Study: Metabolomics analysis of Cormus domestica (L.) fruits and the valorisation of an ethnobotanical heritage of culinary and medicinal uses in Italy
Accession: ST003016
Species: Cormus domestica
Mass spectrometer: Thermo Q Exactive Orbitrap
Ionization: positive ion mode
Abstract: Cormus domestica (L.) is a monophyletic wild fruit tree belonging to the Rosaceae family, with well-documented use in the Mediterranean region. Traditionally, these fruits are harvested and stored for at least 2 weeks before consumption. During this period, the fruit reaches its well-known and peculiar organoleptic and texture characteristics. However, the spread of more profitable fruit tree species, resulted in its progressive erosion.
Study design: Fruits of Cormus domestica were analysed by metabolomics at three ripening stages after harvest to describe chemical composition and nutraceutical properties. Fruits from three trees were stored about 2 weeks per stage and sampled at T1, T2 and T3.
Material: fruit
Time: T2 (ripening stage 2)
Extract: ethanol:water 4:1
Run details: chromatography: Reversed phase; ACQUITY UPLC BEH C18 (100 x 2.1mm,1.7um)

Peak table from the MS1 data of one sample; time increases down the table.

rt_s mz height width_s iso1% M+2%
31 173.044 2.4e6 8 - -
31 291.083 2.3e6 2 - -
31 131.010 2.2e6 2 - -
31 160.060 1.9e6 4 - -
31 215.031 1.7e6 4 - -
31 233.102 1.7e6 7 - -
31 150.076 1.6e6 5 - -
31 324.129 1.6e6 3 - -
31 689.210 1.4e6 3 - -
31 95.049 1.4e6 9 - -
31 200.091 1.3e6 4 - -
31 227.091 1.2e6 4 - -
31 156.065 1.1e6 5 - -
32 175.060 1.0e7 8 - -
32 177.075 9.0e6 9 9 22
32 73.028 8.7e6 8 - -
32 139.039 8.3e6 8 - -
32 113.059 8.3e6 8 - -
32 220.117 8.2e6 4 - -
32 280.139 5.9e6 3 - -
32 72.081 5.1e6 3 - -
32 162.076 4.9e6 16 - -
32 207.086 4.4e6 12 - -
32 300.165 4.1e6 2 - -
32 460.202 2.9e6 3 - -
32 274.092 2.8e6 2 - -
32 195.086 2.2e6 5 - -
32 387.147 2.0e6 2 - -
32 114.055 1.9e6 7 - -
32 195.005 1.7e6 4 - -
32 671.199 1.7e6 2 - -
32 189.095 1.2e6 5 - -
32 101.023 9.6e6 8 - -
32 157.049 8.1e6 4 - -
32 189.076 6.8e6 11 - -
32 131.070 4.7e6 6 - -
32 522.202 4.6e6 3 24 -
32 173.081 4.0e6 7 - -
32 153.054 3.8e6 8 - -
32 385.131 3.7e6 3 - -
32 191.055 2.7e6 12 - -
32 121.064 2.6e6 3 - -
32 125.059 2.5e6 8 - -
32 71.013 2.4e6 7 - -
32 155.070 2.2e6 8 - -
32 155.034 2.2e6 10 - -
32 290.076 1.8e6 2 - -
32 337.111 1.8e6 5 - -
32 250.128 1.6e6 4 - -
32 146.045 1.3e6 5 - -
32 393.136 1.3e6 3 - -
32 201.052 1.1e6 2 - -
32 527.157 9.5e6 3 21 -
32 321.079 6.3e6 4 - -
32 105.054 4.3e6 6 - -
32 171.065 3.8e6 8 - -
32 277.090 3.6e6 5 - -
32 143.070 3.0e6 8 - -
32 197.128 1.7e6 147 - -
32 349.110 1.5e6 3 - -
32 395.115 1.5e6 3 - -
32 237.097 1.3e6 6 - -
32 291.069 1.2e6 3 - -
32 228.107 1.1e6 3 - -
32 411.147 3.2e6 3 - -
32 335.094 3.1e6 6 - -
32 343.123 2.0e6 5 - -
32 409.131 2.0e6 6 - -
32 707.220 1.5e6 3 - -
32 177.039 1.2e6 8 - -
33 119.070 1.0e7 6 - -
33 395.079 1.5e6 3 - -
33 227.131 1.5e6 6 - -
33 181.070 1.3e6 8 - -
33 137.081 6.8e6 6 - -
33 159.028 3.2e6 14 - -
33 212.112 2.7e6 7 - -
33 211.144 1.4e6 138 - -
34 115.075 1.6e6 15 - -
34 245.128 1.6e6 32 - -
34 119.034 1.5e6 19 - -
34 97.031 1.2e6 3 - -
34 117.018 1.0e6 6 - -
34 123.055 3.3e6 10 - -
34 187.057 2.9e6 1 - -
34 316.123 2.8e6 3 - -
34 344.155 1.6e6 4 - -
34 151.096 1.2e6 8 - -
34 88.075 1.1e6 8 - -
34 368.003 1.1e6 5 - -
34 245.063 6.4e6 12 - -
34 330.139 4.0e6 4 - -
34 256.139 2.0e6 4 - -
34 256.102 1.7e6 5 - -
34 296.097 1.1e6 5 - -
35 221.042 1.0e7 1 - -
35 127.035 3.8e6 7 - -
35 221.024 3.5e6 2 - -
35 172.984 3.4e6 2 - -
35 231.026 1.3e6 3 - -
